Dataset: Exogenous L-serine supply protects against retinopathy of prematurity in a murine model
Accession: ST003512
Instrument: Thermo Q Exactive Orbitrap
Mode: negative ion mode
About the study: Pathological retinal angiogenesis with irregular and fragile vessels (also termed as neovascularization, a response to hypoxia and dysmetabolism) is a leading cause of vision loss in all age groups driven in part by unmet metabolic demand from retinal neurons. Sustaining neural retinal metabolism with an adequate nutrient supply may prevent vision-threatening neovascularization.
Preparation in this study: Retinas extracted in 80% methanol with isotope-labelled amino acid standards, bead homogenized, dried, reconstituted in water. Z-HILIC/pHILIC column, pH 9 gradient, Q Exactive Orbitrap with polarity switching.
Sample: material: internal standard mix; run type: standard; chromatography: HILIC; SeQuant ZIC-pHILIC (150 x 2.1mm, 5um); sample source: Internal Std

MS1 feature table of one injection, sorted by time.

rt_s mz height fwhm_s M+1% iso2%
1343 84.699 5.8e3 36 - -
1344 245.053 2.6e4 21 - -
1344 201.063 1.1e4 23 - -
1344 358.798 9.1e3 19 - -
1344 278.851 6.0e3 39 - -
1344 145.128 5.7e3 11 - -
1345 94.962 2.9e4 14 - -
1345 229.079 2.3e4 23 - -
1345 276.852 2.2e4 44 - -
1347 313.184 8.6e3 15 - -
1347 181.058 6.5e3 23 - -
1347 246.048 6.5e3 17 - -
1348 319.062 1.1e4 26 - -
1348 189.077 1.0e4 79 - -
1348 198.077 6.7e3 47 - -
1348 184.061 6.2e3 19 - -
1348 108.055 5.8e3 50 - -
1350 194.938 1.5e4 18 - -
1350 230.074 1.4e4 25 - -
1350 118.992 7.7e3 32 - -
1350 76.957 6.4e3 28 - -
1351 68.013 1.2e4 33 - -
1351 376.812 6.0e3 58 - -
1352 88.488 5.5e3 30 - -
1354 156.943 1.9e4 10 - -
1354 216.088 8.9e3 25 - -
1354 173.045 8.3e3 23 - -
1354 203.092 5.7e3 28 - -
1354 164.045 5.7e3 66 - -
1355 119.039 8.7e3 37 - -
1357 94.963 3.1e4 28 - -
1358 211.059 1.0e4 22 - -
1359 194.938 2.2e4 10 - -
1359 156.076 7.8e3 21 - -
1361 195.085 2.3e4 26 - -
1362 182.108 6.7e3 22 - -
1362 221.067 6.3e3 21 - -
1362 194.032 6.3e3 27 - -
1362 78.384 6.0e3 15 - -
1363 205.093 1.3e4 21 - -
1363 317.023 6.4e3 22 - -
1363 187.070 6.1e3 21 - -
1365 138.092 2.9e4 19 - -
1365 172.915 1.8e4 18 - -
1365 178.058 1.3e4 23 - -
1366 94.996 2.5e4 18 - -
1366 137.026 1.9e4 164 - -
1366 172.999 8.6e3 23 - -
1366 360.838 7.6e3 87 - -
1367 235.077 5.9e3 21 - -
1367 163.111 5.5e3 159 - -
1370 254.873 1.2e4 48 - -
1370 84.701 5.7e3 18 - -
1373 294.866 7.9e3 44 - -
1374 95.984 3.2e4 18 - -
1374 78.385 6.4e3 11 - -
1376 134.046 1.1e4 30 - -
1380 94.962 3.4e4 18 - -
1383 238.899 1.5e4 127 - -
1383 131.035 1.4e4 11 - -
1383 149.045 6.6e3 17 - -
1384 119.023 6.0e3 12 - -
1384 121.020 5.7e3 97 - -
1385 76.981 8.9e3 30 - -
1387 272.882 1.4e4 116 - -
1387 84.700 6.0e3 41 - -
1388 354.833 7.6e3 19 - -
1388 360.826 6.6e3 68 - -
1390 115.039 5.5e3 41 - -
1391 95.984 2.1e4 33 - -
1392 204.938 7.3e3 219 - -
1395 134.046 8.9e3 10 - -
1398 94.962 3.4e4 15 - -
1398 175.061 7.4e3 8 - -
1401 146.964 6.6e3 74 - -
1403 172.999 1.3e4 8 - -
1403 216.917 7.9e3 18 - -
1403 119.040 7.5e3 11 - -
1403 332.851 6.7e3 94 - -
1403 154.982 6.4e3 15 - -
1405 94.963 3.6e4 7 - -
1405 172.915 2.2e4 12 - -
1405 159.112 2.0e4 26 - -
1405 118.992 9.5e3 24 - -
1405 147.028 5.5e3 41 - -
1406 76.957 9.3e3 25 - -
1406 154.911 8.4e3 24 - -
1410 94.996 3.6e4 8 - -
1410 172.997 1.7e4 16 - -
1410 154.981 8.6e3 15 - -
1412 176.928 1.2e4 41 - -
1413 172.915 1.4e4 5 - -
1414 149.045 8.2e3 36 - -
1417 76.981 9.3e3 15 - -
1417 119.039 9.2e3 15 - -
1419 78.383 6.2e3 27 - -
1420 189.077 8.1e3 11 - -
1420 161.045 5.9e3 12 - -
1424 94.996 2.2e4 19 - -
1427 172.928 1.6e4 233 - -
1428 132.866 1.3e4 188 - -
1430 344.852 1.1e4 92 - -
1430 278.892 8.0e3 80 - -
1430 341.194 6.0e3 36 - -
1431 238.887 1.5e4 142 - -
1431 278.880 1.2e4 163 - -
1431 134.046 9.0e3 17 - -
1431 232.894 6.6e3 62 - -
1432 175.061 9.6e3 22 - -
1434 316.877 1.5e4 101 - -
1434 176.928 1.5e4 14 - -
1434 173.961 8.0e3 50 - -
1435 94.962 3.7e4 21 - -
1435 154.911 9.9e3 44 - -
1436 172.915 2.6e4 30 - -
1436 114.900 1.1e4 131 - -
1436 118.992 9.6e3 44 - -
1436 149.045 9.4e3 15 - -
1436 147.028 6.5e3 48 - -
1436 78.383 5.8e3 17 - -
1436 344.864 5.6e3 112 - -
1436 235.169 5.5e3 26 - -
1436 84.700 5.5e3 21 - -
1441 94.963 3.3e4 5 - -
1441 119.039 9.1e3 11 - -
1441 78.384 6.2e3 15 - -
1441 84.700 5.8e3 7 - -
1442 120.019 2.8e4 134 - -
1443 165.039 1.3e4 65 - -
1445 94.995 1.7e4 5 - -
1446 76.957 9.5e3 44 - -
1447 154.912 9.2e3 28 - -
1447 76.957 8.6e3 28 - -
1447 118.992 8.3e3 21 - -
1447 150.946 7.0e3 114 - -
1449 172.915 2.7e4 12 - -
1449 136.935 1.6e4 84 - -
1450 313.930 1.5e4 200 - -
1452 232.895 8.2e3 21 - -
1452 175.061 6.9e3 14 - -
1453 172.998 1.9e4 21 - -
1454 149.045 9.4e3 7 - -
1454 180.990 6.1e3 58 - -
1459 94.963 3.4e4 19 - -
1459 172.916 2.7e4 17 - -
1459 338.859 1.0e4 77 - -
1460 196.934 1.5e4 73 - -
1460 119.024 8.2e3 13 - -
1461 119.039 9.6e3 205 - -
1461 220.145 5.7e3 43 - -
1463 118.993 7.4e3 12 - -
1463 134.046 7.4e3 25 - -
1464 146.985 1.0e4 17 - -
1466 212.957 8.0e3 18 - -
1466 178.965 5.9e3 17 - -
1467 197.996 7.6e3 127 - -
1468 134.046 7.6e3 66 - -
1470 84.701 6.0e3 11 - -
1471 94.963 3.1e4 8 - -
1472 172.998 1.9e4 4 - -
1472 76.981 9.7e3 69 - -
1472 149.045 7.7e3 18 - -
1474 176.928 2.0e4 50 - -
1474 173.960 7.4e3 43 - -
1474 232.894 6.6e3 77 - -
1477 172.915 2.1e4 14 - -
1478 136.935 1.7e4 13 - -
1478 149.045 9.9e3 12 - -
1478 262.918 5.9e3 33 - -
1479 154.981 1.1e4 54 - -
1479 180.990 5.8e3 21 - -
1486 94.963 3.3e4 7 - -
1486 76.981 7.7e3 14 - -
1489 84.700 6.4e3 22 - -
1490 119.040 7.9e3 14 - -
1492 172.999 1.6e4 36 - -
1492 161.045 5.9e3 7 - -
1493 173.045 8.2e3 56 - -
1493 78.384 7.2e3 25 - -
1494 134.863 7.4e3 40 - -
1496 149.045 9.0e3 19 - -
1496 146.034 7.6e3 29 - -
1497 221.930 6.4e3 65 - -
1500 120.019 2.9e4 36 - -
1500 121.020 6.0e3 28 - -
1501 172.997 2.1e4 18 - -
1501 214.072 6.9e3 21 - -
1505 118.993 8.1e3 30 - -
1507 189.077 1.2e4 50 - -
1511 154.981 1.3e4 29 - -
1511 84.701 6.5e3 34 - -
1511 88.488 5.6e3 11 - -
1514 82.953 2.1e4 225 - -
1515 88.488 5.9e3 36 - -
1516 173.960 1.1e4 29 - -
1518 118.941 5.9e3 58 - -
1519 74.993 6.2e3 48 - -
1523 145.050 3.4e4 76 - -
1523 161.045 8.1e3 7 - -
1526 133.990 1.1e4 284 - -
1526 149.045 9.7e3 10 - -
1527 172.915 2.6e4 14 - -
1527 214.072 5.6e3 25 - -
1530 78.384 6.9e3 43 - -
1532 175.061 1.4e4 40 - -
1532 178.061 5.5e3 92 - -
1533 172.998 2.3e4 15 - -
1534 131.035 2.5e4 22 - -
1534 157.051 1.6e4 52 - -
1534 108.019 1.5e4 44 - -
1534 149.045 1.1e4 18 - -
1534 161.045 1.1e4 12 - -
1534 93.008 8.6e3 8 - -
1534 119.040 8.2e3 39 - -
1534 140.045 8.1e3 32 - -
1534 146.034 6.6e3 36 - -
1534 179.056 5.7e3 32 - -
1538 121.028 1.6e4 208 - -
1538 154.912 1.1e4 21 - -
1538 137.034 1.0e4 14 - -
1538 78.384 5.7e3 50 - -
1540 118.993 8.1e3 10 - -
1541 196.934 1.3e4 94 - -
1543 78.973 8.0e3 34 - -
1543 173.960 6.8e3 21 - -
1543 78.383 5.5e3 29 - -
1545 172.915 2.9e4 66 - -
1550 84.700 6.0e3 26 - -
1551 76.957 8.5e3 32 - -
1551 76.981 8.4e3 23 - -
1554 88.488 5.8e3 19 - -
1556 94.995 2.0e4 8 - -
1556 118.992 9.2e3 45 - -
1556 149.045 8.6e3 10 - -
1556 175.061 7.7e3 19 - -
1558 84.699 6.3e3 17 - -
1566 78.383 6.8e3 21 - -
1566 88.487 5.7e3 18 - -
1567 120.019 2.7e4 55 - -
1570 236.920 6.2e3 25 - -
1573 172.914 1.9e4 11 - -
1573 136.935 1.8e4 39 - -
1573 173.960 8.0e3 18 - -
1573 74.992 5.7e3 26 - -
1573 161.045 5.5e3 27 - -
1574 175.061 8.8e3 15 - -
1574 118.992 7.8e3 21 - -
1574 84.700 6.3e3 19 - -
1576 145.050 2.1e4 25 - -
1577 149.045 7.1e3 21 - -
1577 499.148 5.5e3 151 - -
1578 84.701 6.1e3 32 - -
1580 258.880 6.5e3 69 - -
1580 221.929 5.8e3 40 - -
1587 94.963 3.6e4 13 - -
1587 154.912 1.1e4 10 - -
1587 149.045 8.9e3 6 - -
1588 78.383 6.8e3 26 - -
1590 172.916 2.6e4 10 - -
1590 76.981 7.4e3 14 - -
1590 161.045 6.7e3 13 - -
1591 183.999 6.9e3 13 - -
1592 180.990 6.2e3 98 - -
1596 165.077 6.0e3 27 - -
1598 149.045 1.0e4 14 - -
1599 76.981 1.0e4 84 - -
1599 95.983 5.5e3 92 - -
1601 161.045 7.3e3 41 - -
1601 78.383 6.2e3 34 - -
1602 120.019 2.8e4 25 - -
1606 148.972 2.3e4 232 - -
1609 172.999 1.9e4 17 - -
1609 154.982 9.8e3 18 - -
1609 277.143 8.8e3 11 - -
1609 76.981 8.0e3 18 - -
1609 135.030 5.8e3 105 - -
1610 134.034 2.1e4 52 - -
1610 131.035 2.0e4 48 - -
1610 149.045 1.1e4 23 - -
1612 157.942 6.1e3 62 - -
1613 246.957 5.5e3 45 - -
1617 118.992 9.0e3 23 - -
1620 84.702 5.8e3 32 - -
1624 173.960 7.3e3 8 - -
1625 322.885 1.0e4 68 - -
1625 276.930 6.1e3 21 - -
1627 136.935 2.0e4 39 - -
1627 216.920 1.8e4 204 - -
1629 147.028 7.7e3 74 - -
1635 176.928 2.5e4 179 - -
1635 134.046 7.8e3 40 - -
1636 175.061 1.2e4 22 - -
1636 149.045 1.1e4 11 - -
1636 78.383 7.1e3 11 - -
1636 161.045 7.0e3 12 - -
1639 82.953 1.8e4 165 - -
1639 187.107 1.5e4 441 - -
1640 87.007 5.6e3 45 - -
1642 136.935 2.0e4 27 - -
1642 84.701 6.9e3 52 - -
1647 78.383 6.8e3 25 - -
1649 120.019 2.6e4 48 - -
1649 147.028 7.6e3 34 - -
1649 84.700 6.3e3 19 - -
1650 172.916 2.9e4 7 - -
1650 161.045 7.6e3 8 - -
1651 154.912 1.2e4 26 - -
1653 221.929 5.7e3 66 - -
1657 149.045 1.1e4 21 - -
1657 161.045 6.8e3 10 - -
1657 74.992 6.2e3 40 - -
1662 94.996 3.1e4 10 - -
1667 172.999 1.9e4 19 - -
1667 149.045 1.3e4 16 - -
1667 179.056 6.5e3 25 - -
1667 276.887 5.7e3 67 - -
1668 172.916 2.7e4 11 - -
1668 118.992 8.2e3 25 - -
1669 121.028 1.4e4 208 - -
1669 87.007 5.9e3 22 - -
1671 176.928 2.4e4 27 - -
1672 78.383 7.2e3 32 - -
1672 316.926 6.0e3 26 - -
1676 88.488 5.7e3 34 - -
1676 190.917 5.6e3 161 - -
1679 94.996 3.0e4 8 - -
1680 173.960 8.1e3 23 - -
1680 214.913 6.9e3 16 - -
1680 276.887 5.6e3 17 - -
1680 235.931 5.5e3 84 - -
1682 175.061 1.7e4 47 - -
1682 149.045 1.6e4 17 - -
1682 135.030 6.3e3 30 - -
1682 175.960 5.8e3 93 - -
1682 173.081 5.6e3 15 - -
1683 136.935 1.9e4 11 - -
1686 78.383 7.0e3 12 - -
1687 154.911 1.3e4 51 - -
1687 76.956 1.0e4 150 - -
1689 84.699 6.2e3 21 - -
1690 78.383 6.2e3 37 - -
1694 236.928 5.6e3 12 - -
1701 172.999 2.2e4 21 - -
1701 154.982 1.2e4 21 - -
1701 76.981 8.6e3 19 - -
1701 119.040 7.7e3 23 - -
1701 151.061 6.2e3 8 - -
1702 149.045 1.0e4 8 - -
1704 161.045 9.2e3 37 - -
1706 172.916 2.7e4 12 - -
1706 118.992 8.9e3 67 - -
1708 136.935 2.2e4 41 - -
1709 84.700 6.7e3 55 - -
1713 172.914 1.8e4 14 - -
1713 221.929 5.6e3 44 - -
1715 175.061 1.3e4 30 - -
1715 78.384 6.7e3 49 - -
1716 180.990 6.6e3 111 - -
1717 94.963 3.6e4 7 - -
1717 154.912 1.2e4 14 - -
1717 116.024 9.5e3 12 - -
1722 172.915 2.8e4 19 - -
1724 176.950 5.6e3 48 - -
1728 179.056 7.1e3 23 - -
1728 74.992 6.1e3 59 - -
1728 88.488 6.0e3 43 - -
1730 499.148 5.7e3 40 - -
1731 173.960 8.6e3 44 - -
1734 94.963 3.1e4 7 - -
1734 172.916 2.3e4 7 - -
1734 216.920 1.5e4 14 - -
1735 154.912 1.2e4 8 - -
1735 84.699 6.4e3 37 - -
1743 216.920 1.6e4 26 - -
1743 161.046 9.6e3 27 - -
1745 172.997 2.5e4 33 - -
1746 76.957 8.0e3 14 - -
1748 327.179 5.9e3 21 - -
1749 336.868 5.6e3 63 - -
1753 172.915 2.6e4 10 - -
1753 106.020 6.5e3 27 - -
1757 154.981 1.3e4 10 - -
1757 106.059 5.8e3 41 - -
1759 120.019 3.0e4 131 - -
1765 149.045 2.1e4 26 - -
1765 180.957 5.6e3 22 - -
1770 173.960 7.6e3 15 - -
1771 93.000 6.4e3 40 - -
1775 78.383 6.6e3 29 - -
1776 216.920 1.4e4 8 - -
1776 114.018 5.5e3 18 - -
1778 109.990 5.6e3 14 - -
1779 276.930 5.7e3 18 - -
1781 106.059 7.3e3 30 - -
1785 154.911 1.4e4 18 - -
1786 138.951 6.0e3 32 - -
1787 149.045 2.2e4 26 - -
